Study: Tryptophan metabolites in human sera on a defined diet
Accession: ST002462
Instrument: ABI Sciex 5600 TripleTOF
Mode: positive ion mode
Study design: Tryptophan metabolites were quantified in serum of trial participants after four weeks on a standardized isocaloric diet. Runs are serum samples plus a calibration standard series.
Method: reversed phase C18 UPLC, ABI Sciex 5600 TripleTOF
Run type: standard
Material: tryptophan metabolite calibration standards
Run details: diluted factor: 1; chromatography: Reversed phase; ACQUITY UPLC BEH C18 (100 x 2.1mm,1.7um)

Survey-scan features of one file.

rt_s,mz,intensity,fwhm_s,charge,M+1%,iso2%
304,116.983,1.5e2,21,-,-,-
304,138.994,1.2e2,16,-,-,-
304,85.001,1.1e2,18,-,-,-
304,68.998,8.1e1,18,-,-,-
304,72.086,6.7e1,69,-,-,-
304,74.065,6.3e1,51,-,-,-
304,115.062,5.5e1,18,-,-,-
306,99.957,1.8e2,21,-,-,-
306,196.909,1.8e2,25,-,-,-
306,137.075,1.7e2,11,-,-,-
306,221.178,1.7e2,18,-,-,-
306,236.198,1.7e2,32,-,-,-
306,195.139,1.6e2,16,-,-,-
306,193.939,1.4e2,53,-,-,-
306,224.101,1.3e2,23,-,-,-
306,150.143,1.3e2,16,-,-,-
306,214.923,1.1e2,25,-,-,-
306,171.168,1.1e2,12,-,-,-
306,209.968,1.1e2,9,-,-,-
306,197.149,1.0e2,16,-,-,-
306,210.960,9.6e1,23,-,-,-
306,182.102,8.9e1,46,-,-,-
306,178.142,8.8e1,37,-,-,-
306,121.978,8.6e1,25,-,-,-
306,170.101,8.6e1,16,-,-,-
306,161.115,7.8e1,30,-,-,-
306,148.994,7.5e1,14,-,-,-
306,147.059,4.6e1,11,-,-,-
308,168.119,1.0e2,34,-,-,-
308,70.070,6.6e1,41,-,-,-
311,177.089,2.2e2,9,-,-,-
311,166.102,1.6e2,16,-,-,-
311,187.012,1.4e2,51,-,-,-
311,260.969,1.3e2,44,-,-,-
311,176.996,1.1e2,41,-,-,-
311,152.081,9.7e1,28,-,-,-
315,372.152,9.0e1,34,-,-,-
315,144.998,8.2e1,53,-,-,-
315,413.317,7.2e1,30,-,-,-
318,218.953,1.4e2,32,-,-,-
